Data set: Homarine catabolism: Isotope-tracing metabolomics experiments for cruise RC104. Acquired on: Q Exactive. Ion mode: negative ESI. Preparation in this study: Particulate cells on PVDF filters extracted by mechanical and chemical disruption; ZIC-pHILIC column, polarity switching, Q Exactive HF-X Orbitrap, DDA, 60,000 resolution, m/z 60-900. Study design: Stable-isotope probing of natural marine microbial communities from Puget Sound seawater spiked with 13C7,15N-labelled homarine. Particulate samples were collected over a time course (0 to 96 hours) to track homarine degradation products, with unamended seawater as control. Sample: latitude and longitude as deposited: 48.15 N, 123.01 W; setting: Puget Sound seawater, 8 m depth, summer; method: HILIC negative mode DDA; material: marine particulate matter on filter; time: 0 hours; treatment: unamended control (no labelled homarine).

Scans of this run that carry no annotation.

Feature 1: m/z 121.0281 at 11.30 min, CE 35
59.084 / 8; 63.973 / 9; 65.997 / 18; 84.088 / 9; 93.033 / 46; 108.068 / 10; 119.106 / 9; 121.028 / 100

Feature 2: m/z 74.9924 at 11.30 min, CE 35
74.993 / 100

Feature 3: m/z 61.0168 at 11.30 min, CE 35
60.992 / 100

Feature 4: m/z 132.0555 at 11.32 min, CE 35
58.953 / 4; 64.018 / 10; 65.013 / 16; 67.029 / 69; 74.993 / 39; 77.013 / 6; 81.045 / 25; 91.029 / 100; 93.000 / 12; 105.044 / 29; 132.056 / 86

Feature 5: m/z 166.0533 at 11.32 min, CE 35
79.956 / 42; 80.964 / 4; 90.008 / 1; 122.032 / 2; 124.051 / 1; 154.968 / 2; 166.053 / 100

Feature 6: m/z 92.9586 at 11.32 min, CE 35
65.013 / 64; 65.038 / 31; 65.997 / 28; 72.940 / 12; 73.010 / 88; 73.963 / 12; 74.989 / 32; 79.015 / 11; 90.970 / 36; 91.045 / 14; 92.959 / 100

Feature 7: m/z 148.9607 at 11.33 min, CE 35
74.993 / 56; 75.993 / 1; 90.970 / 1; 106.040 / 2; 148.961 / 100

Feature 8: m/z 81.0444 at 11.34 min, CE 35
64.018 / 4; 65.013 / 19; 81.045 / 100

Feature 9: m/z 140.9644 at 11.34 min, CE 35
63.961 / 7; 74.993 / 100

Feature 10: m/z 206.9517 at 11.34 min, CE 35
74.992 / 1; 119.049 / 1; 132.983 / 7; 148.961 / 2; 163.039 / 1; 206.952 / 100

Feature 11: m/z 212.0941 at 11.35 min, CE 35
63.961 / 47; 64.969 / 100; 92.049 / 28; 93.033 / 4; 134.027 / 3; 136.043 / 21; 141.000 / 42; 146.096 / 35; 148.112 / 63; 156.011 / 17

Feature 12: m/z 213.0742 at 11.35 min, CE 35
63.961 / 10; 64.969 / 21; 65.968 / 1; 92.049 / 3; 93.053 / 4; 136.043 / 2; 137.046 / 2; 141.000 / 3; 142.004 / 5; 147.100 / 8; 149.115 / 11; 156.012 / 2; 157.015 / 2; 213.078 / 100

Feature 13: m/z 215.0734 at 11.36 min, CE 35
65.957 / 11; 66.965 / 21; 74.993 / 3; 92.049 / 3; 93.053 / 3; 132.983 / 4; 144.000 / 6; 144.008 / 5; 147.100 / 9; 148.961 / 15; 149.115 / 11; 174.940 / 4; 192.951 / 3; 215.073 / 100

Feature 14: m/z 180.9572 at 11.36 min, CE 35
74.993 / 100; 78.926 / 2; 78.958 / 6; 80.916 / 6; 106.989 / 6; 111.143 / 2; 140.964 / 44; 152.995 / 3; 158.975 / 15; 180.957 / 3

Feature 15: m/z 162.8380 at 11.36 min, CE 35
82.040 / 30; 95.060 / 11; 121.051 / 100; 136.051 / 27

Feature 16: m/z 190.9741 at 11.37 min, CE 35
74.992 / 1; 90.970 / 2; 132.983 / 3; 150.958 / 1; 164.939 / 5; 172.963 / 1; 190.974 / 100

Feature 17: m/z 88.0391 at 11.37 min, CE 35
64.011 / 2; 78.956 / 3; 88.039 / 100

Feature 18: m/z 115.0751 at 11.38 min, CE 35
59.013 / 3; 71.013 / 100; 71.049 / 3; 74.993 / 8; 115.075 / 22

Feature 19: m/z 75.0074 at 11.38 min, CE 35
74.993 / 100

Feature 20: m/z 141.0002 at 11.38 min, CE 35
63.961 / 5; 74.993 / 100; 75.993 / 2; 141.000 / 4

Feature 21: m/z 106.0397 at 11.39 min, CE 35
59.995 / 3; 64.018 / 11; 65.013 / 12; 66.942 / 1; 69.968 / 1; 69.974 / 1; 69.991 / 1; 106.040 / 100

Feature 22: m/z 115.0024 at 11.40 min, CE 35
59.013 / 5; 71.013 / 100; 71.049 / 4; 73.039 / 2; 74.993 / 10; 115.002 / 9

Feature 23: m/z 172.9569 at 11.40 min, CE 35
74.993 / 22; 76.969 / 4; 90.970 / 7; 129.055 / 3; 132.056 / 2; 132.983 / 47; 154.946 / 100; 172.957 / 34

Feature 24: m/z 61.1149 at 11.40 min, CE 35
60.992 / 100

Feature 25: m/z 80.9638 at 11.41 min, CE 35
64.018 / 4; 65.013 / 13; 80.964 / 100

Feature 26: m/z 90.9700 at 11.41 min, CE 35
50.002 / 4; 59.966 / 1; 74.989 / 12; 90.970 / 100

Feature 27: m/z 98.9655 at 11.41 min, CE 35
66.011 / 55; 72.973 / 76; 72.996 / 100; 82.953 / 63

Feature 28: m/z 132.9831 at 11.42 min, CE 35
65.013 / 1; 74.993 / 8; 91.029 / 2; 93.000 / 3; 106.040 / 1; 132.983 / 100

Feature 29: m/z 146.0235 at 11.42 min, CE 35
81.045 / 11; 105.045 / 10; 119.024 / 4; 119.043 / 6; 131.970 / 4; 146.024 / 100

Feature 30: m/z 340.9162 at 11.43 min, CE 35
59.013 / 24; 71.012 / 27; 89.023 / 19; 101.023 / 12; 179.055 / 12; 226.876 / 10; 248.964 / 13; 279.918 / 10; 288.958 / 100; 305.896 / 11; 314.914 / 17; 314.937 / 89; 332.947 / 37; 340.914 / 15

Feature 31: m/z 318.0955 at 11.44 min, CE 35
60.992 / 19; 78.958 / 44; 96.968 / 10; 125.000 / 17; 152.995 / 14; 171.006 / 100; 197.021 / 19; 219.763 / 7; 219.776 / 9; 265.944 / 24; 269.918 / 7; 291.923 / 12; 309.934 / 8; 309.953 / 6

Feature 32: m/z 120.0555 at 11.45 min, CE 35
60.932 / 5; 61.987 / 26; 66.889 / 5; 108.895 / 5; 120.056 / 100

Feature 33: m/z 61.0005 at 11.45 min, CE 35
60.992 / 100

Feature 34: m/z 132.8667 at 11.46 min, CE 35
65.013 / 3; 74.993 / 25; 91.029 / 3; 93.000 / 8; 106.040 / 2; 132.867 / 100

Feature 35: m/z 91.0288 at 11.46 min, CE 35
50.002 / 39; 64.018 / 5; 65.013 / 5; 72.877 / 5; 74.953 / 4; 74.990 / 60; 76.017 / 4; 91.029 / 100

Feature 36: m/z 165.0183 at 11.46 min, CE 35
79.956 / 6; 82.040 / 10; 90.970 / 21; 121.028 / 100; 149.008 / 10; 165.019 / 15

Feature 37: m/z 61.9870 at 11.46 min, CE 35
61.987 / 100; 61.995 / 14

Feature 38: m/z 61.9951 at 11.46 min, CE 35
61.987 / 100; 61.995 / 15

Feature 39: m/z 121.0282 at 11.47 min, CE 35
63.035 / 10; 65.997 / 26; 93.033 / 31; 98.120 / 10; 121.028 / 100

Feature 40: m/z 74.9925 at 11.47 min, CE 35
74.993 / 100

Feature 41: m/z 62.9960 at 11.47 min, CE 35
60.992 / 1; 62.996 / 100

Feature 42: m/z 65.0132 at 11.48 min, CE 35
61.091 / 1; 65.013 / 100

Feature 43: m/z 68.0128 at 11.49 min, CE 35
50.002 / 36; 52.302 / 1; 65.997 / 3; 68.013 / 100

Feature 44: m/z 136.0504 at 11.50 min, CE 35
58.072 / 33; 65.013 / 58; 69.050 / 37; 76.990 / 35; 85.971 / 32; 94.040 / 35; 96.032 / 51; 118.040 / 47; 127.024 / 32; 136.050 / 100

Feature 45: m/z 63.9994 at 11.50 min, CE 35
54.013 / 3; 63.999 / 100

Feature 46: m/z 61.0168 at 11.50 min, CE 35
60.992 / 100

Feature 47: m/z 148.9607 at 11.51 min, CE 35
74.992 / 59; 75.993 / 2; 148.961 / 100

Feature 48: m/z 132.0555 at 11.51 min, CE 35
53.005 / 4; 64.018 / 5; 65.013 / 15; 67.029 / 65; 74.993 / 38; 77.013 / 5; 79.029 / 4; 81.045 / 16; 91.029 / 100; 93.000 / 9; 105.044 / 27; 132.056 / 88

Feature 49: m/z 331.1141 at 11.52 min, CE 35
75.008 / 100; 123.092 / 57; 153.102 / 41; 211.108 / 42; 221.144 / 31; 221.154 / 41; 225.124 / 48; 239.103 / 34; 264.943 / 63; 269.114 / 35; 269.917 / 31; 304.919 / 51; 304.936 / 51; 322.934 / 63

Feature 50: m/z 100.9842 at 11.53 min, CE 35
56.994 / 47; 58.029 / 22; 60.992 / 22; 69.069 / 10; 74.992 / 100

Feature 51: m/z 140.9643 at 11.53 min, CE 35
63.961 / 6; 74.993 / 100

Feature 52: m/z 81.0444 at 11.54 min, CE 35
64.018 / 5; 65.013 / 21; 81.045 / 100

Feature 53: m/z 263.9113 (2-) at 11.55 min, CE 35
215.937 / 41; 224.931 / 22; 224.942 / 100; 224.954 / 15; 225.442 / 40; 237.421 / 17; 237.920 / 17; 237.932 / 75; 238.432 / 32; 250.909 / 29; 250.922 / 44; 251.422 / 21; 259.927 / 26; 272.917 / 20

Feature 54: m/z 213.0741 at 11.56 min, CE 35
63.961 / 9; 64.969 / 20; 92.049 / 3; 93.053 / 3; 136.043 / 3; 137.046 / 2; 141.000 / 3; 142.004 / 5; 147.100 / 7; 148.112 / 1; 149.115 / 12; 156.011 / 1; 157.015 / 2; 213.078 / 100

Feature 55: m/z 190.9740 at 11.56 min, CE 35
74.993 / 1; 90.970 / 2; 132.983 / 3; 134.981 / 1; 150.958 / 2; 164.938 / 6; 190.974 / 100

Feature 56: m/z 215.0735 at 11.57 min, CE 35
65.957 / 11; 66.965 / 22; 93.053 / 4; 132.983 / 2; 142.996 / 3; 144.000 / 5; 144.008 / 4; 147.100 / 9; 148.961 / 16; 149.115 / 13; 159.011 / 2; 174.940 / 4; 192.951 / 3; 215.074 / 100

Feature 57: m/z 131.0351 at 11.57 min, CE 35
65.013 / 22; 67.029 / 10; 87.044 / 12; 89.013 / 25; 90.009 / 5; 91.029 / 11; 131.035 / 100

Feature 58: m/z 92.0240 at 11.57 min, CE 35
50.002 / 5; 57.971 / 2; 64.005 / 3; 65.013 / 100; 67.038 / 3; 75.989 / 4; 84.999 / 3; 92.024 / 65

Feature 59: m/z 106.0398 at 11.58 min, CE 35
59.995 / 2; 64.018 / 11; 65.013 / 14; 79.029 / 1; 103.919 / 1; 106.040 / 100

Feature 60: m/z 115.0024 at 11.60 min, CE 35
71.013 / 100; 71.049 / 3; 73.039 / 3; 74.993 / 13; 115.002 / 7

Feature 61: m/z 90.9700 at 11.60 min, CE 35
50.002 / 2; 56.915 / 1; 59.966 / 1; 64.018 / 1; 74.989 / 8; 81.003 / 1; 90.970 / 100

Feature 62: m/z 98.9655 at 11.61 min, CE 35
72.899 / 76; 72.927 / 89; 82.953 / 100

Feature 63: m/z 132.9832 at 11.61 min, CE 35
65.013 / 1; 74.993 / 9; 91.029 / 1; 93.000 / 2; 106.040 / 1; 132.983 / 100

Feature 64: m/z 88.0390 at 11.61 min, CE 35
67.063 / 7; 82.075 / 8; 88.039 / 100

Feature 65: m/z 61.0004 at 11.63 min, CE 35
60.992 / 100

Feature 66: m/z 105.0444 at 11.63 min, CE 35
64.018 / 21; 72.992 / 4; 75.918 / 4; 101.923 / 4; 105.045 / 100

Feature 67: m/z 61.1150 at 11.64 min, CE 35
60.992 / 100

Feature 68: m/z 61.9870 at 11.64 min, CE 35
61.987 / 100; 61.995 / 17

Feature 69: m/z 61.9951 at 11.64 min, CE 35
61.987 / 100; 61.995 / 17

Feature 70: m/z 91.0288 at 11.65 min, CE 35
50.002 / 25; 59.966 / 6; 64.018 / 8; 74.990 / 40; 91.029 / 100

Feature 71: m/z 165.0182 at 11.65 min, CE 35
79.956 / 2; 82.040 / 5; 90.970 / 10; 121.028 / 100; 149.008 / 5; 165.019 / 13

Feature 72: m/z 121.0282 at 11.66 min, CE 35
63.973 / 6; 65.997 / 17; 93.033 / 28; 94.029 / 8; 94.992 / 7; 103.874 / 7; 121.028 / 100

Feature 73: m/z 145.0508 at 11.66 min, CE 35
72.888 / 7; 74.024 / 13; 77.013 / 7; 83.049 / 13; 84.044 / 19; 85.028 / 10; 101.060 / 31; 101.071 / 11; 109.040 / 38; 118.040 / 63; 125.034 / 20; 127.050 / 100; 128.034 / 37; 145.050 / 26

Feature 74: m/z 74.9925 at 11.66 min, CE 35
74.993 / 100

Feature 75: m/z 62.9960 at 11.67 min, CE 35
60.992 / 1; 62.996 / 100

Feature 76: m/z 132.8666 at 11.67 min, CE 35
65.013 / 4; 74.992 / 31; 91.029 / 5; 92.032 / 2; 93.000 / 15; 106.040 / 4; 132.867 / 100

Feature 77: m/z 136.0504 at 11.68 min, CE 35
61.987 / 27; 63.934 / 22; 68.065 / 18; 76.990 / 21; 95.003 / 16; 96.031 / 22; 106.040 / 27; 118.040 / 33; 133.984 / 25; 136.050 / 100

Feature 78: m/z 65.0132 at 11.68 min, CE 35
64.005 / 3; 64.969 / 1; 65.013 / 100

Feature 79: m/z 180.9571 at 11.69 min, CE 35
51.957 / 2; 55.006 / 2; 74.993 / 100; 78.917 / 2; 80.916 / 4; 93.033 / 3; 140.965 / 41; 158.975 / 15; 161.839 / 2; 180.957 / 4

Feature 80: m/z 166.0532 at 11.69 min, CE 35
74.993 / 1; 79.956 / 47; 80.964 / 3; 81.045 / 1; 90.008 / 2; 121.028 / 2; 122.032 / 9; 124.050 / 2; 166.053 / 100

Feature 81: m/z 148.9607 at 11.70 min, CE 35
74.993 / 56; 75.993 / 2; 90.932 / 1; 106.040 / 1; 148.961 / 100

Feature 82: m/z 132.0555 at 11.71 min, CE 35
50.002 / 5; 64.018 / 5; 65.013 / 17; 67.029 / 65; 74.992 / 36; 77.013 / 7; 81.045 / 15; 91.029 / 100; 93.000 / 7; 105.045 / 27; 121.114 / 5; 127.133 / 5; 132.055 / 97

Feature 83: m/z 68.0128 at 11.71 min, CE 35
50.002 / 42; 56.563 / 1; 57.817 / 1; 65.997 / 3; 66.093 / 1; 68.013 / 100

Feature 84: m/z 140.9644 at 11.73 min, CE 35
63.961 / 5; 74.993 / 100

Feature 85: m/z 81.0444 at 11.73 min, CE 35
64.018 / 6; 65.013 / 16; 81.045 / 100

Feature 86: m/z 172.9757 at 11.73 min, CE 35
65.013 / 4; 74.993 / 44; 76.969 / 3; 90.970 / 11; 106.040 / 2; 111.044 / 3; 119.024 / 3; 129.055 / 11; 132.056 / 8; 132.983 / 88; 146.035 / 4; 146.071 / 3; 154.946 / 100; 172.976 / 78

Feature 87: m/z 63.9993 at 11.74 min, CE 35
53.924 / 3; 63.999 / 100

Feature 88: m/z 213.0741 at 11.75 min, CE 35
63.961 / 10; 64.969 / 21; 65.968 / 2; 92.049 / 3; 93.053 / 3; 136.043 / 2; 137.046 / 2; 141.001 / 4; 142.004 / 4; 147.100 / 7; 149.115 / 12; 156.012 / 2; 157.015 / 2; 213.078 / 100

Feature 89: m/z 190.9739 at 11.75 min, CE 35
74.993 / 1; 90.970 / 2; 132.983 / 3; 134.981 / 1; 150.959 / 2; 164.939 / 5; 172.963 / 1; 190.974 / 100

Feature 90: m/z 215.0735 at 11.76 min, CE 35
65.957 / 10; 66.965 / 22; 74.992 / 3; 93.053 / 4; 132.983 / 3; 142.996 / 4; 144.000 / 5; 144.008 / 4; 147.100 / 8; 148.961 / 19; 149.115 / 13; 174.940 / 4; 192.951 / 3; 215.073 / 100

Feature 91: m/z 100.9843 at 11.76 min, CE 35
51.016 / 11; 56.995 / 47; 58.029 / 28; 60.992 / 13; 61.995 / 11; 64.070 / 13; 74.992 / 100; 87.887 / 13
